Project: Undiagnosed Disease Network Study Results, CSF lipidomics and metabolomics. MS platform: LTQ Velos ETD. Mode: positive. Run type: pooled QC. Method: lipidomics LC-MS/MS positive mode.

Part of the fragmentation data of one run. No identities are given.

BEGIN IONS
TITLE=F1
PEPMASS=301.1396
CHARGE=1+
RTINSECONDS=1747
148.9891 4
171.1179 2
175.0453 2
226.8467 2
240.3000 22
241.1623 2
242.8484 2
245.1474 11
253.1689 3
255.1176 8
258.1926 1
259.1532 4
283.2452 6
301.1352 100
END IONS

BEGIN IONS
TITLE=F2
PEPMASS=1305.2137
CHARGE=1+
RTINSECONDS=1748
1173.7571 16
1203.0908 15
1216.2861 12
1217.6439 27
1229.3278 12
1231.1750 16
1243.1666 15
1244.2880 20
1244.9341 42
1245.5425 26
1246.2170 14
1286.2001 32
1286.9977 100
1287.8518 43
END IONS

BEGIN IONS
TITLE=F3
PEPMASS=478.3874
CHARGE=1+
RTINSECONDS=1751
343.1911 62
347.3398 14
349.2433 26
391.3136 16
392.9641 11
405.2897 24
418.2859 31
419.2687 30
420.2859 26
421.1649 12
442.2782 27
443.2989 15
460.3322 100
461.2640 72
END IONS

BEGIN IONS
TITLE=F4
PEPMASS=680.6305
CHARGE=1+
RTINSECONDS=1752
311.1504 3
312.1782 100
369.3206 5
544.4768 1
550.3127 1
568.2212 1
595.3993 1
606.3051 1
620.3913 2
623.3858 2
624.2365 7
645.3444 1
662.3479 13
663.4478 6
END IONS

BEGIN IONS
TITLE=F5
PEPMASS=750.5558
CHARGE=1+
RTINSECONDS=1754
416.3782 28
479.4368 30
536.4404 24
614.2209 32
662.5796 25
665.4091 60
687.2419 32
690.4836 100
692.4894 52
715.4809 24
728.9016 27
731.8961 39
732.7133 94
733.7366 34
END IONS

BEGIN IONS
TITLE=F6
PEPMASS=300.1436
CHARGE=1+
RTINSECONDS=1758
114.1052 67
159.1589 33
164.1145 20
166.0981 12
167.8625 17
184.0665 16
194.1565 25
209.2269 19
211.2062 25
240.1906 78
245.2337 29
258.0738 19
282.2217 100
283.2332 71
END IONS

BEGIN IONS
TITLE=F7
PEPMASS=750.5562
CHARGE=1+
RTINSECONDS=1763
614.0918 35
615.1952 26
662.5442 23
663.4752 36
665.3546 72
668.4822 23
690.4824 38
692.3001 46
714.4340 33
715.4796 31
718.3206 25
732.0992 39
732.7066 100
733.6265 43
END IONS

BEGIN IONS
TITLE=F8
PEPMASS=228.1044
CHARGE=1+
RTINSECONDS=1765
155.0917 10
156.0725 5
164.1741 6
168.1984 33
170.0278 26
181.1378 7
182.1825 22
185.9708 26
186.9738 16
192.0851 28
193.2231 44
200.1680 14
210.1211 100
211.1306 44
END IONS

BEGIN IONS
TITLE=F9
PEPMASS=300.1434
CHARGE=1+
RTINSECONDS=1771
93.0114 14
100.0195 15
121.0608 78
122.9041 12
125.0225 26
153.0061 36
165.0955 12
198.2087 64
224.0905 26
237.2943 27
254.2521 27
257.7630 23
282.2531 93
283.1266 100
END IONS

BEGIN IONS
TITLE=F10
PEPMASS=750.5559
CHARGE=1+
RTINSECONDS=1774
341.3824 20
411.1057 19
535.1938 17
636.5533 20
663.3275 35
664.5695 21
665.2808 58
688.8221 17
689.7592 22
690.5892 37
692.3730 46
714.2797 36
732.4926 100
733.4979 66
END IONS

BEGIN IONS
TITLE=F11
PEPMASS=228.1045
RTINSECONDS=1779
95.0896 16
133.9234 23
140.1041 32
168.0740 50
169.9977 69
175.0122 17
182.1213 31
186.1928 42
187.0454 21
192.1299 36
193.2368 51
209.1964 22
210.1216 100
211.1746 98
END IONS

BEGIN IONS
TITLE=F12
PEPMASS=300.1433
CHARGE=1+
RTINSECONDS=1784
114.0681 38
153.0924 11
156.1529 23
158.1064 8
198.1378 9
207.9865 7
227.2343 24
237.2258 6
239.9576 52
244.9335 18
246.1361 8
254.3034 22
282.2099 100
283.1419 56
END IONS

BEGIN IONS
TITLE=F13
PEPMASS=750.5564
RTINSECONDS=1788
402.2480 17
614.9456 50
663.6498 33
665.2411 56
689.7093 23
690.4490 51
691.1992 24
692.3865 56
693.5951 23
704.5084 23
715.4561 28
731.9029 52
732.5798 100
733.4692 42
END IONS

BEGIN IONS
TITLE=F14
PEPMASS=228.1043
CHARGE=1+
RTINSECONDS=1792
110.0006 16
146.0991 12
154.1474 13
155.1508 18
168.2084 32
169.0438 41
170.1139 51
187.1145 36
187.9842 17
192.1128 61
193.1551 22
195.9693 9
210.0233 100
211.0726 64
END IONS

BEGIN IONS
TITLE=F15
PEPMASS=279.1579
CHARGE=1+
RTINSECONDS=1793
149.0230 100
279.1542 3
END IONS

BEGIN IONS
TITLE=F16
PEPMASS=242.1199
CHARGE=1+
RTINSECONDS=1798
98.1239 19
169.0623 11
172.1613 4
181.0561 10
182.0112 100
183.0635 15
184.1389 19
195.9619 5
198.1688 9
200.0399 12
206.2622 9
207.1115 5
224.2826 81
225.2501 25
END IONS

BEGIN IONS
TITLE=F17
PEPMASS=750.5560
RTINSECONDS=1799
490.1883 20
613.8181 22
614.9573 22
620.4349 23
663.4205 31
665.1523 39
688.5762 24
690.5907 81
692.3329 63
707.7981 21
715.4903 19
731.9703 39
732.6027 100
733.5192 62
END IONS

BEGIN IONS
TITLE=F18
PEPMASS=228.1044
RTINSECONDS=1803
100.1268 9
150.8370 10
153.9438 7
155.1188 9
167.9566 28
169.0452 24
169.9991 41
182.0621 33
186.0663 29
187.0415 24
192.0729 28
193.0195 40
210.1224 100
211.1313 77
END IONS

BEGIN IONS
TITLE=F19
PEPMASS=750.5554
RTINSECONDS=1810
559.3321 13
561.3897 13
614.1472 38
663.4044 19
664.6324 13
665.3780 24
669.2617 17
687.6270 14
690.3530 45
692.1948 98
716.6390 19
731.7665 18
732.5430 100
733.6490 66
END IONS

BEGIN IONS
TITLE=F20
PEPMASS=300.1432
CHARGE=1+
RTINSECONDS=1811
98.0667 3
99.0288 5
113.0479 17
167.9390 34
172.1451 18
209.1435 8
210.8589 42
240.2259 81
243.2684 23
245.2708 12
266.8130 10
282.2742 100
283.2197 88
END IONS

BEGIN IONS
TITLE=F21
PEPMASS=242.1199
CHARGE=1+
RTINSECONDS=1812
98.0378 15
142.0963 10
169.0832 13
181.9041 100
182.9852 17
196.1304 9
197.2385 8
199.0415 8
200.0988 28
206.1717 14
214.0090 10
223.2060 8
224.1599 65
225.1631 17
END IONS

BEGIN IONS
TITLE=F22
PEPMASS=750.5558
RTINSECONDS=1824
576.0490 27
614.0353 32
615.0162 19
649.4715 18
663.5005 29
664.8110 38
665.4485 29
687.1411 20
690.3849 49
692.3928 75
706.3060 22
714.7566 26
732.4970 100
733.6078 40
END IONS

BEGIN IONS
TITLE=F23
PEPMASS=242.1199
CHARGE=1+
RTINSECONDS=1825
98.0762 14
122.1012 13
142.1450 10
181.9782 100
182.9902 16
196.1809 25
200.1057 23
201.1703 9
206.2194 9
207.1224 13
214.2359 9
223.1367 18
224.1224 66
224.9961 39
END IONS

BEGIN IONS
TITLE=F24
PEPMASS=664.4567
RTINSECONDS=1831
551.3084 5
552.2881 17
607.4411 16
608.3572 100
629.5196 9
646.5637 8
647.4370 9
END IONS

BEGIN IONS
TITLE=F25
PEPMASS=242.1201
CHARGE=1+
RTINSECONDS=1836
83.0439 5
98.0977 8
123.1355 8
138.1016 6
169.1381 14
169.8510 7
182.0001 100
183.1267 14
184.1007 8
196.0811 19
199.9417 18
207.1831 7
224.0119 90
225.1072 19
END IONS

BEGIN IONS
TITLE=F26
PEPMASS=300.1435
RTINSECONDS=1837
98.0768 7
114.0589 10
158.0417 16
194.1348 9
197.0035 9
226.1663 22
241.0876 25
242.3053 23
245.0530 32
258.1421 19
259.1943 12
264.3153 11
283.2345 41
300.1443 100
END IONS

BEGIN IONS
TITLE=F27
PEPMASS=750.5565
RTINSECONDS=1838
614.1222 29
615.0490 28
657.4972 19
663.4609 40
665.3696 75
690.6754 71
691.5182 22
692.5685 39
714.6391 24
715.6961 36
720.0402 23
732.5578 100
733.5294 58
741.8556 20
END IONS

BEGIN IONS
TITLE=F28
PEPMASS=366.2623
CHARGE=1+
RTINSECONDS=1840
195.2085 10
236.1153 14
279.2059 21
281.0545 19
292.1504 10
306.2311 44
307.1748 26
308.0696 16
309.1512 24
324.2393 11
330.2263 25
331.1519 18
348.1819 100
349.2674 65
END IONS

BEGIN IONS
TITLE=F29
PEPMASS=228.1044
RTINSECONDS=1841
152.0777 15
155.1069 14
168.0345 38
168.9839 20
170.0204 53
175.0800 10
182.0266 32
186.0357 18
187.0738 15
192.1181 21
193.0933 26
200.1223 17
210.0806 73
211.0761 100
END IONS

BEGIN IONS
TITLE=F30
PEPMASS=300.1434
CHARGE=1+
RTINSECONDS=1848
166.8989 13
170.1948 11
206.9014 25
210.0534 14
219.2112 23
223.0829 25
226.2133 11
245.2448 13
265.2950 39
268.3151 8
272.0600 8
273.2928 16
282.2629 39
283.2199 100
END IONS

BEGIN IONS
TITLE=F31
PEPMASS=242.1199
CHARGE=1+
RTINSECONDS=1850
141.9487 5
156.0198 5
167.0825 6
169.1082 16
181.0219 11
182.0164 97
183.0076 13
199.2415 6
200.0968 18
206.2296 7
210.2172 5
223.1198 10
224.2194 100
225.2035 24
END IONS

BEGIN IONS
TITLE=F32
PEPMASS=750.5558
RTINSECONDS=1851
211.0076 16
614.2123 30
615.0645 19
636.5222 18
665.3443 43
666.1587 21
687.5442 28
690.3566 44
691.3822 28
692.4216 53
714.5018 18
715.5576 26
732.5185 100
733.6000 38
END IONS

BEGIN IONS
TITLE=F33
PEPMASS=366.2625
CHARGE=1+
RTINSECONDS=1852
98.0244 37
98.9362 38
114.1337 37
121.1011 43
164.1060 44
177.1656 38
180.9969 41
182.7957 37
228.2793 39
284.2912 64
320.2942 56
348.2147 100
348.2586 54
348.3255 69
END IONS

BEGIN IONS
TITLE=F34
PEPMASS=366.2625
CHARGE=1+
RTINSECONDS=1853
123.0910 8
193.0544 9
194.0907 9
252.1881 9
279.0909 25
306.0222 45
307.1203 22
308.1294 16
309.0746 15
320.1747 9
321.1523 8
330.1122 17
348.2611 100
349.1841 62
END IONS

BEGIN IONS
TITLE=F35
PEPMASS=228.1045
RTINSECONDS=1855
108.1112 9
110.1031 9
112.0532 14
142.1766 7
168.1769 54
168.9813 36
170.0182 55
182.1220 38
186.1797 31
187.0472 28
193.1111 50
199.2540 10
210.0722 74
211.1425 100
END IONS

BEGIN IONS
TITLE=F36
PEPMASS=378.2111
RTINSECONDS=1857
97.1005 16
98.9888 17
101.0650 13
111.0483 8
113.0839 17
115.0144 9
123.1218 24
290.2863 14
318.1943 19
319.1161 27
320.1059 10
343.2073 14
360.2652 100
361.2790 51
END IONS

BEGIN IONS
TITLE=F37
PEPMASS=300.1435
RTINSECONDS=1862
81.0099 79
127.0972 16
137.1819 28
168.8409 46
173.9746 17
199.9631 47
241.0942 20
242.0290 100
245.1225 18
254.2632 29
257.2489 17
265.1140 17
282.0712 47
283.0423 89
END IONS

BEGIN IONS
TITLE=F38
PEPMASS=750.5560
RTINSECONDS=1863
563.3168 18
614.1656 69
614.9921 33
620.0328 16
662.3051 19
663.4704 32
665.2579 39
690.3689 82
692.3884 44
714.2466 26
715.8262 26
732.2991 100
733.3547 51
741.5720 64
END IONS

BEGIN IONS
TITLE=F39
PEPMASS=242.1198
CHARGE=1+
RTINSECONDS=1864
98.0704 5
130.0847 4
168.1087 7
169.1080 21
181.9512 100
183.0647 19
184.0681 12
196.9793 4
198.1168 5
206.2020 4
214.1675 7
223.1417 8
224.0904 60
225.0544 26
END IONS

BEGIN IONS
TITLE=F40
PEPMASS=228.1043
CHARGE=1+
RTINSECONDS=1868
112.0535 11
139.9551 8
168.0345 68
169.0746 17
170.0995 60
171.1236 10
175.2038 9
182.1359 25
186.2353 21
187.0523 23
192.1219 65
193.0636 52
210.0849 100
211.0949 43
END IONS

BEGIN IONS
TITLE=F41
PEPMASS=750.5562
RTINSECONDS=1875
281.0673 19
614.3527 31
615.0680 21
663.3845 20
665.1316 70
689.4743 29
690.3409 57
691.3194 38
692.3699 72
693.2250 23
731.6642 20
732.5961 100
733.4908 56
741.5939 26
END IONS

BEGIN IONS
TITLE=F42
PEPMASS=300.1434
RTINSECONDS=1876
97.0533 14
104.9515 8
123.0391 8
152.0361 12
199.1264 5
201.1340 5
211.8415 15
214.0139 6
225.1642 6
238.2540 8
240.0962 27
242.1551 46
282.2924 68
283.3516 100
END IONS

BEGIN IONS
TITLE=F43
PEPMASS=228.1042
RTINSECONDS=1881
112.0498 21
114.1117 8
168.0935 49
169.0498 10
170.0209 29
175.1208 21
182.1108 19
186.0510 26
186.9787 19
192.2141 42
193.2234 23
196.1040 7
210.0766 100
211.2498 78
END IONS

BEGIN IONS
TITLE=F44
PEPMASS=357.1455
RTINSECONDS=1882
123.0090 26
137.0220 32
197.0919 28
209.0406 96
225.0570 21
253.1573 18
265.1985 50
269.1337 21
283.1345 87
297.1692 28
299.1872 17
311.1848 36
339.2193 100
340.1858 24
END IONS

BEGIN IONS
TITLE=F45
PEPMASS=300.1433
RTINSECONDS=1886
112.1092 4
115.9883 8
136.1255 27
139.1508 17
152.0356 15
167.1799 9
202.7590 6
212.0884 5
245.1666 19
251.2158 10
258.2514 20
270.2691 14
282.3117 34
283.0789 100
END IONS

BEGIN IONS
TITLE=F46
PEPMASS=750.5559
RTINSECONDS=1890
614.1815 29
662.4753 12
665.0164 30
668.7841 14
687.5057 22
689.9210 22
690.6180 41
691.4470 20
692.3849 42
707.2798 14
714.7042 12
718.4985 12
732.4549 100
733.3771 33
END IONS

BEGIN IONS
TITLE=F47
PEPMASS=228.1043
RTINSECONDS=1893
126.0578 16
138.1042 14
139.8777 18
168.0800 31
169.1935 19
170.0252 52
175.1741 17
182.1754 14
186.0719 33
187.0513 23
192.1947 32
193.1703 24
210.1694 100
211.1268 40
END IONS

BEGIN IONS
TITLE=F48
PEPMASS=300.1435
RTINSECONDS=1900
94.9398 11
140.1432 13
226.8405 21
238.9522 13
240.0162 16
243.1828 11
245.1693 13
255.0635 16
256.1632 10
258.1458 18
265.1103 12
282.3259 49
283.1711 79
300.1421 100
END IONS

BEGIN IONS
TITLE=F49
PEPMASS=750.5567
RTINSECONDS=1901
614.2926 29
618.6249 31
662.4946 28
665.1895 54
665.9592 22
676.4415 34
690.4623 56
691.8976 59
692.6655 26
704.5715 23
714.4224 22
715.5786 44
732.4503 100
733.4369 58
END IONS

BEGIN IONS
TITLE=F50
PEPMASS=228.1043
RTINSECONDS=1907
122.1346 16
142.1200 24
168.1502 69
169.1259 38
170.0854 51
175.1701 19
182.0359 33
186.0751 29
187.0596 18
192.2458 44
193.1007 33
200.1358 16
210.1700 100
211.2178 100
END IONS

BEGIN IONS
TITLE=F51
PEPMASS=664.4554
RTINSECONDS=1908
551.3404 5
552.3246 18
607.5163 19
608.3826 100
609.3807 1
629.5477 9
646.6078 8
647.4707 8
END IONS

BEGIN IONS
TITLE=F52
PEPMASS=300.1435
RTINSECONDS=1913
105.0036 6
155.0047 19
168.1349 8
168.9535 7
211.1948 8
214.2259 9
216.2581 18
241.2315 6
242.2875 12
243.0035 6
245.2816 28
281.2373 13
282.1725 48
283.2141 100
END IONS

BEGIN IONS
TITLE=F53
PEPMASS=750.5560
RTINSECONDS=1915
614.2729 49
620.4299 29
661.7310 23
663.5530 31
665.0605 61
689.7271 37
690.5063 50
691.4315 24
692.3758 92
714.5922 28
715.5981 37
732.0143 40
732.8575 100
733.6096 40
END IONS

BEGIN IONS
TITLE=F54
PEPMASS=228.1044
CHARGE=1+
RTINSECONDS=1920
111.8705 15
140.1600 10
155.1573 10
168.1358 34
169.0871 36
170.0042 35
175.2126 24
182.0450 24
187.0875 26
192.2174 39
193.0887 11
196.1133 10
210.0884 100
211.1487 97
END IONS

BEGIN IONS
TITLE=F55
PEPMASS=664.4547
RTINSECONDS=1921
551.2768 6
552.2960 19
607.6675 25
608.3766 100
629.5117 10
646.5261 10
647.4734 10
END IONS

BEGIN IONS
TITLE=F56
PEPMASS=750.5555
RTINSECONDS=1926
416.2158 10
614.2668 20
620.3619 12
663.6368 13
665.2291 32
689.4317 11
690.4609 29
692.5114 28
714.1759 13
715.5676 18
731.8716 13
732.5673 53
733.6268 17
750.5513 100
END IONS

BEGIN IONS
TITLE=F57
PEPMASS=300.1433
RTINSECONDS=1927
170.0574 11
170.9541 13
173.9569 14
182.0449 20
194.0171 13
216.9540 11
226.1898 25
239.1992 14
245.0286 76
254.0253 26
264.2867 17
272.2085 14
282.0640 78
283.0804 100
END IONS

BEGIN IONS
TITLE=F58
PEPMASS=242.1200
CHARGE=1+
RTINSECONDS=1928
81.0362 7
98.0755 9
142.0263 6
169.0693 23
181.0023 12
182.0811 100
183.0071 20
196.1075 14
197.2520 8
199.9618 8
206.1273 11
223.1889 13
224.0401 54
225.1182 27
END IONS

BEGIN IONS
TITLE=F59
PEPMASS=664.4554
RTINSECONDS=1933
377.2543 2
393.2473 1
395.2637 5
439.1985 2
440.2026 3
495.2650 23
496.2683 58
551.3278 23
552.3315 100
607.3887 6
608.3937 58
629.5351 6
647.5456 13
664.4594 11
END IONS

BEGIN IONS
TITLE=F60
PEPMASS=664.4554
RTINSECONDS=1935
551.3946 5
552.2789 18
606.5148 1
607.5197 17
608.3456 100
629.4323 10
646.4694 9
647.4225 10
664.4584 2
END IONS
